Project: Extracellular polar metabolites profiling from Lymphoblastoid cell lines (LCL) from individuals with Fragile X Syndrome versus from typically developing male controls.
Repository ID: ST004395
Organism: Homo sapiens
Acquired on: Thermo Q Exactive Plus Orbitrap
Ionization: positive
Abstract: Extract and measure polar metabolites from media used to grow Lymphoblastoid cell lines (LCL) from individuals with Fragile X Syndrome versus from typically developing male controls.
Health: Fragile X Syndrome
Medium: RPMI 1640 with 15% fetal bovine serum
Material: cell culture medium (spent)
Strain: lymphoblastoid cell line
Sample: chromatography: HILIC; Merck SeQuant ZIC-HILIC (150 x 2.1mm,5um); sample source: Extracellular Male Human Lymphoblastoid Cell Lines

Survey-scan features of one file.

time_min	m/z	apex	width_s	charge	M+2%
0.15	74.097	1.0e7	20	-	-
0.25	112.087	7.0e5	22	-	-
0.42	96.081	9.6e5	79	-	-
0.42	118.086	7.6e5	35	-	-
0.47	88.076	3.7e6	7	-	-
0.59	171.149	2.2e6	26	-	-
0.61	98.072	7.6e5	23	-	-
0.66	74.097	5.2e6	10	-	-
0.73	112.087	7.4e5	16	-	-
0.76	88.076	4.0e6	7	-	-
0.81	171.149	2.3e6	16	-	-
0.81	111.092	2.0e6	9	-	-
0.81	131.162	1.1e6	19	-	-
0.86	74.097	5.2e6	13	-	-
0.86	171.113	1.1e6	35	-	-
0.86	118.086	7.7e5	32	-	-
0.86	112.087	7.1e5	32	-	-
0.95	171.149	2.4e6	12	-	-
1.08	88.076	4.3e6	23	-	-
1.08	111.092	1.9e6	18	-	-
1.34	74.097	5.0e6	22	-	-
1.34	111.092	2.4e6	13	-	-
1.42	171.149	2.3e6	20	-	-
1.63	88.076	4.5e6	16	-	-
1.76	178.122	1.4e6	13	-	-
1.76	128.954	8.7e5	12	-	-
1.76	118.086	6.8e5	19	-	-
1.81	74.097	4.4e6	10	-	-
1.90	520.355	9.6e5	9	1	7
1.95	708.511	4.6e5	12	1	11
1.97	436.341	2.6e6	10	1	4
1.97	391.284	2.1e6	10	1	-
1.97	149.023	2.1e6	10	1	-
1.97	530.347	1.3e6	10	1	8
1.97	485.289	5.6e5	10	1	-
2.02	393.285	3.1e6	10	1	3
2.05	421.317	2.5e6	10	1	3
2.05	376.259	2.5e6	10	1	3
2.05	113.060	2.1e6	9	1	-
2.05	304.175	1.2e6	9	1	-
2.05	332.206	5.2e5	9	1	-
2.07	449.348	4.7e5	10	1	-
2.12	367.132	8.1e5	7	1	-
2.12	703.574	5.0e5	12	1	16
2.14	576.155	5.6e5	7	-	-
2.17	111.092	2.3e6	48	-	-
2.17	643.225	1.2e6	13	1	10
2.19	144.982	2.1e6	6	-	-
2.19	118.086	1.0e6	123	-	-
2.19	146.980	1.0e6	6	-	-
2.19	240.180	4.7e5	7	-	-
2.22	357.087	2.7e6	7	1	3
2.22	114.037	2.6e6	6	1	-
2.22	524.370	2.1e6	10	1	6
2.22	669.204	7.5e5	10	1	-
2.24	380.163	3.8e7	7	1	4
2.24	160.043	2.3e7	7	1	4
2.24	335.105	1.4e7	7	1	4
2.24	176.070	1.2e7	7	1	-
2.24	72.081	9.7e5	6	-	-
2.26	496.339	3.2e6	10	1	4
2.26	258.279	9.0e5	9	1	-
2.26	307.111	7.0e5	16	-	-
2.29	290.268	1.0e7	9	1	2
2.31	309.126	1.1e8	10	1	4
2.31	174.058	1.1e6	9	1	-
2.31	128.053	1.0e6	7	-	-
2.31	272.258	4.5e5	11	1	-
2.33	331.108	2.0e6	9	1	6
2.33	273.090	8.8e5	14	1	-
2.36	171.149	2.3e6	17	-	-
2.36	226.180	2.0e6	6	1	-
2.36	244.190	9.4e5	6	-	-
2.36	263.121	6.6e5	13	1	-
2.36	267.180	5.1e5	7	-	-
2.38	218.129	9.3e5	7	1	-
2.38	343.295	7.4e5	7	1	-
2.38	432.280	7.2e5	7	1	-
2.38	495.378	4.5e5	9	1	-
2.41	156.138	1.0e6	9	1	-
2.41	388.253	8.3e5	7	1	-
2.41	223.154	4.7e5	7	-	-
2.43	344.227	8.1e5	6	1	-
2.43	253.164	4.9e5	6	-	-
2.46	184.060	4.0e6	6	1	-
2.46	281.095	1.6e6	6	1	-
2.46	166.050	6.7e5	6	-	-
2.46	283.175	6.7e5	7	-	-
2.46	300.201	5.0e5	7	-	-
2.48	573.237	1.1e7	6	1	5
2.48	180.102	1.0e7	7	1	-
2.48	528.179	9.5e6	6	1	3
2.48	353.116	5.2e6	6	1	5
2.48	88.076	5.1e6	40	-	-
2.48	240.123	2.4e6	7	1	-
2.48	550.161	2.0e6	6	1	-
2.48	239.148	1.8e6	7	1	-
2.48	302.196	1.6e6	6	1	-
2.48	374.170	1.3e6	7	1	-
2.48	202.086	7.1e5	6	-	-
2.48	274.107	6.7e5	6	-	-
2.48	116.071	5.9e5	7	-	-
2.48	352.132	5.9e5	6	-	-
2.48	204.113	5.8e5	6	-	-
2.48	91.055	5.7e5	16	-	-
2.48	209.138	5.4e5	6	-	-
2.48	419.228	5.0e5	7	-	-
2.48	510.169	4.7e5	6	-	-
2.50	74.097	4.9e6	45	-	-
2.50	171.149	2.2e6	7	-	-
2.50	454.109	8.6e5	6	1	-
2.50	239.139	4.9e5	12	1	-
2.50	279.091	4.4e5	10	1	-
2.55	104.107	2.1e6	45	1	-
2.55	171.113	1.7e6	103	-	-
2.55	86.097	8.9e5	109	-	-
2.58	195.123	1.0e6	16	1	-
2.60	74.097	5.2e6	10	-	-
2.60	72.081	1.3e6	52	-	-
2.65	171.113	1.6e6	45	-	-
2.65	267.145	7.7e5	23	1	-
2.65	128.954	6.1e5	39	-	-
2.67	114.091	9.0e5	88	-	-
2.70	171.149	2.3e6	19	-	-
2.70	194.081	4.9e5	32	-	-
2.72	88.076	5.6e6	39	-	-
2.72	160.076	8.4e5	13	1	-
2.79	332.331	7.4e5	28	-	-
2.84	88.076	5.3e6	9	-	-
2.84	111.092	3.1e6	38	-	-
2.84	98.072	9.3e5	86	-	-
2.87	74.097	5.3e6	12	-	-
2.89	171.149	2.3e6	13	-	-
2.91	100.076	6.8e5	19	1	-
3.01	304.299	1.7e6	25	1	2
3.16	74.097	5.2e6	7	-	-
3.18	190.050	6.8e5	22	1	-
3.21	171.149	2.3e6	17	-	-
3.21	202.180	1.0e6	20	-	-
3.23	355.063	3.1e6	13	1	4
3.23	167.093	9.0e5	6	-	-
3.30	123.055	4.1e7	13	1	-
3.30	92.037	4.5e5	26	-	-
3.33	178.122	4.1e6	61	1	-
3.40	167.093	2.8e6	14	1	-
3.50	111.092	3.1e6	48	-	-
3.52	74.097	5.6e6	13	-	-
3.52	246.170	1.8e6	28	1	-
3.52	73.077	1.2e6	132	-	-
3.52	112.087	8.7e5	193	-	-
3.52	157.170	5.8e5	32	1	-
3.57	88.076	5.3e6	15	-	-
3.67	170.081	2.1e7	6	1	-
3.67	96.081	1.3e6	120	-	-
3.67	134.060	6.8e5	6	-	-
3.69	137.046	1.4e6	7	-	-
3.76	72.081	1.4e6	39	-	-
3.79	88.076	6.2e6	29	-	-
3.79	74.097	5.9e6	19	-	-
3.83	170.081	9.7e7	12	1	1
3.83	152.070	1.6e7	14	1	-
3.83	134.060	3.0e6	12	1	-
3.83	137.046	2.7e6	17	-	-
3.83	124.076	7.3e5	13	1	-
3.86	150.055	5.4e6	7	-	-
3.88	74.097	5.5e6	35	-	-
3.88	72.081	1.3e6	10	-	-
3.88	144.982	7.3e5	9	-	-
3.93	168.065	4.9e6	14	1	-
3.93	114.091	6.7e5	43	-	-
3.95	151.058	5.3e5	14	1	-
3.95	283.103	4.9e5	23	-	-
4.03	151.061	2.3e6	17	1	-
4.03	150.112	7.1e5	20	1	-
4.07	312.130	5.1e5	20	1	-
4.15	232.154	5.5e6	22	1	1
4.17	111.092	3.1e6	10	-	-
4.24	335.105	9.0e6	30	1	4
4.24	137.046	4.2e6	16	1	-
4.24	251.077	2.5e6	14	1	-
4.27	291.116	5.3e5	33	-	-
4.34	100.076	5.8e5	29	-	-
4.36	159.092	1.2e6	32	-	-
4.39	115.123	1.6e6	140	-	-
4.39	153.066	4.5e5	23	-	-
4.43	112.051	1.8e6	16	1	-
4.46	375.098	4.0e6	27	1	-
4.46	242.099	6.6e5	19	1	22
4.48	220.118	3.0e7	20	1	6
4.48	114.037	5.6e5	29	-	-
4.48	391.072	5.0e5	23	1	-
4.50	410.119	1.2e6	20	1	10
4.53	353.116	5.3e7	30	1	4
4.53	86.060	7.7e5	7	-	-
4.53	126.066	6.1e5	17	-	-
4.55	184.097	5.8e5	20	-	-
4.55	70.066	5.6e5	16	-	-
4.58	160.043	3.5e6	29	1	5
4.58	245.095	3.0e6	19	1	5
4.58	202.107	2.2e6	26	1	-
4.58	263.121	1.8e6	36	1	-
4.58	290.123	1.0e6	14	1	-
4.58	115.087	8.6e5	7	-	-
4.58	331.108	7.3e5	21	-	-
4.58	257.128	6.4e5	23	1	-
4.58	231.149	5.8e5	34	-	-
4.58	128.053	5.1e5	29	-	-
4.60	309.126	1.3e7	27	1	4
4.60	171.149	2.5e6	81	-	-
4.60	180.077	2.1e6	21	1	-
4.60	355.122	9.8e5	29	1	-
4.60	307.111	8.3e5	40	1	16
4.60	227.085	5.7e5	19	-	-
4.60	96.056	4.5e5	11	-	-
4.60	199.084	4.4e5	16	-	-
4.62	198.087	4.5e7	23	1	1
4.62	138.066	1.8e6	24	1	-
4.62	115.063	1.8e6	6	-	-
4.62	152.057	5.6e5	16	-	-
4.65	466.175	2.7e6	16	1	-
4.67	115.087	2.1e6	10	1	-
4.67	114.062	1.6e6	6	-	-
4.69	166.086	1.8e6	6	-	-
4.69	120.081	1.7e6	6	-	-
4.69	114.070	1.6e6	14	1	14
4.77	114.066	2.8e8	16	1	-
4.77	227.125	8.2e6	14	1	-
4.77	74.097	5.9e6	33	-	-
4.77	171.076	5.8e6	21	1	-
4.77	166.072	2.2e6	21	1	-
4.77	422.185	4.9e5	20	-	-
4.79	115.063	3.5e6	14	1	-
4.79	141.066	1.9e6	7	-	-
4.79	72.081	1.6e6	19	-	-
4.79	73.077	9.7e5	21	-	-
4.81	121.084	1.9e6	7	-	-
4.81	114.074	5.3e5	14	-	-
4.81	92.037	5.2e5	196	-	-
4.84	218.138	1.1e7	19	1	1
4.84	86.060	6.3e6	16	1	-
4.84	136.048	1.7e6	14	-	-
4.86	146.081	1.6e6	23	1	-
4.86	687.214	1.3e6	67	1	13
4.86	215.139	4.8e5	16	-	-
4.86	226.082	4.4e5	19	-	-
4.88	120.081	4.0e7	7	1	-
4.88	166.086	3.5e7	7	1	-
4.88	158.117	2.2e7	7	-	-
4.88	95.061	7.0e5	29	-	-
4.91	88.076	6.5e6	23	-	-
4.91	103.054	2.9e6	10	1	-
4.91	96.081	1.8e6	77	-	-
4.91	118.065	1.3e6	14	-	-
4.91	149.060	6.7e5	10	-	-
4.91	91.055	4.7e5	11	-	-
4.93	241.154	7.9e5	21	1	-
4.93	144.081	7.3e5	14	1	-
4.93	298.114	5.5e5	20	1	-
4.96	190.086	4.6e5	13	-	-
4.96	131.049	4.4e5	14	-	-
4.98	255.097	2.7e6	24	1	-
4.98	234.077	1.4e6	11	1	-
4.98	210.050	6.2e5	16	1	-
5.00	88.076	7.4e6	55	-	-
5.00	113.108	6.8e6	64	-	-
5.00	74.097	6.3e6	10	-	-
5.00	159.121	2.2e6	16	1	-
5.03	141.066	5.5e6	24	1	-
5.03	229.154	2.0e6	21	1	-
5.03	294.154	4.8e5	23	-	-
5.05	137.046	6.6e5	7	-	-
5.10	250.079	9.5e5	26	-	-
5.19	137.046	1.1e6	13	1	-
5.22	112.051	3.0e7	19	1	-
5.22	455.188	5.6e6	16	1	4
5.22	130.159	4.9e6	147	-	-
5.22	111.092	4.2e6	68	-	-
5.22	86.097	2.8e6	6	-	-
5.22	228.098	1.5e6	19	1	-
5.22	73.077	1.2e6	34	1	-
5.22	98.072	1.1e6	38	1	-
5.24	74.097	6.8e6	28	-	-
5.24	115.123	2.6e6	50	-	-
5.27	132.102	1.4e7	6	-	-
5.27	72.081	1.9e6	9	-	-
5.27	98.097	5.3e5	60	-	-
5.29	86.097	7.0e6	6	1	-
5.31	178.086	5.7e5	30	1	-
5.36	132.102	5.4e7	6	-	-
5.41	86.097	3.5e7	6	-	-
5.41	144.102	1.1e7	10	1	-
5.41	148.097	5.9e5	14	1	-
5.43	126.066	8.3e5	17	-	-
5.43	209.092	6.0e5	13	1	-
5.46	687.214	1.7e6	21	1	12
5.46	145.105	8.1e5	17	-	-
5.46	319.116	5.3e5	13	1	40
5.46	270.074	5.3e5	18	1	40
5.48	86.097	4.6e7	7	-	-
5.48	335.105	6.2e6	17	1	5
5.50	133.105	5.6e6	9	-	-
5.50	158.081	9.2e5	14	1	-
5.53	171.113	2.0e6	135	-	-
5.53	130.050	1.6e6	6	-	-
5.55	245.149	5.2e5	17	1	-
5.55	219.097	4.7e5	18	-	-
5.57	70.066	5.1e5	23	-	-
5.60	241.079	5.0e5	14	-	-
5.62	76.076	3.6e6	13	1	-
5.62	72.081	1.9e6	18	-	-
5.64	111.092	3.8e6	18	-	-
5.64	202.118	1.1e6	16	1	-
5.64	73.077	6.4e5	17	-	-
5.67	204.123	1.9e7	14	1	-
5.67	130.159	8.8e6	20	-	-
5.67	130.050	4.8e6	8	1	-
5.67	137.046	9.5e5	11	-	-
5.69	130.086	6.6e6	10	1	6
5.69	84.081	1.6e6	16	-	-
5.69	84.045	1.0e6	18	-	-
5.69	141.066	4.8e5	20	-	-
5.72	291.069	1.2e6	18	1	-
5.72	174.014	1.0e6	23	-	-
5.72	106.086	8.2e5	16	-	-
5.74	132.102	1.3e8	17	1	-
5.74	86.097	1.0e8	16	1	-
5.74	87.100	6.0e6	13	1	2
5.74	140.068	4.6e6	18	1	-
5.74	130.050	4.1e6	13	1	-
5.74	119.083	9.8e5	8	-	-
5.74	193.155	5.9e5	13	-	-
5.74	173.128	5.0e5	30	-	-
5.76	104.053	2.0e6	7	-	-
5.76	80.050	6.3e5	18	-	-
5.76	102.055	4.4e5	6	-	-
5.79	133.105	9.0e6	21	1	-
5.79	257.147	5.0e6	16	1	-
5.79	132.098	8.4e5	16	-	-
5.79	319.116	6.2e5	10	-	-
5.79	118.127	5.5e5	13	-	-
5.81	118.082	3.5e6	13	-	-
5.81	235.165	3.4e6	11	1	-
5.81	118.080	1.5e6	14	-	-
5.81	118.093	9.2e5	17	-	-
5.81	118.045	5.1e5	8	-	-
5.88	118.086	5.2e8	14	1	-
5.88	150.058	3.1e7	13	1	5
5.88	119.090	2.9e7	13	1	1
5.88	133.032	1.3e7	14	1	5
5.88	104.053	4.7e6	7	1	7
5.88	111.092	2.9e6	14	-	-
5.88	156.042	1.3e6	23	-	-
5.88	102.055	9.3e5	8	-	-
5.88	144.982	7.4e5	7	-	-
5.90	188.070	1.3e7	16	1	1
5.90	205.097	6.6e6	16	1	-
5.90	72.081	2.0e6	21	-	-
5.90	146.060	8.4e5	16	-	-
5.90	159.092	4.4e5	17	-	-
5.93	88.076	6.9e6	9	-	-
5.93	234.077	2.0e6	34	1	5
5.93	87.027	4.7e5	13	-	-
5.95	104.053	3.4e6	7	1	-
5.95	319.295	6.7e5	21	-	-
5.95	126.066	4.5e5	17	-	-
5.97	74.097	7.4e6	25	-	-
5.97	148.043	5.5e5	17	-	-
6.00	174.124	2.2e6	11	1	-
6.02	196.097	5.0e5	16	1	-
6.05	96.081	2.0e6	9	-	-
6.05	139.050	6.7e5	16	-	-
6.07	111.092	3.5e6	10	-	-
6.07	129.066	1.3e6	14	1	-
6.07	147.076	8.2e5	13	-	-
6.07	208.118	5.4e5	20	1	-
6.12	112.051	1.1e6	9	1	-
6.14	138.055	1.3e6	14	1	-
6.17	74.097	8.0e6	13	-	-
6.17	228.098	1.7e6	16	1	-
6.17	204.087	4.5e5	25	1	-
6.19	88.076	7.1e6	12	-	-
6.19	112.051	1.2e6	10	1	-
6.21	96.081	2.2e6	9	1	-
6.21	87.092	8.4e5	159	-	-
6.21	128.954	4.9e5	39	-	-
6.24	132.102	7.4e6	13	-	-
6.24	114.092	1.2e6	327	1	-
6.24	141.139	5.8e5	97	-	-
6.26	282.119	1.2e6	16	1	-
6.26	170.117	5.7e5	16	1	-
6.29	156.991	1.3e6	86	-	-
6.31	104.071	5.1e6	6	-	-
6.31	158.986	4.9e5	82	-	-
6.33	204.134	8.9e6	16	1	1
6.33	182.048	7.6e5	14	1	6
6.36	72.081	3.4e6	27	-	-
6.38	96.081	2.3e6	32	-	-
6.41	74.097	8.3e6	23	-	-
6.41	111.092	4.8e6	32	1	-
6.41	148.097	1.9e6	16	1	-
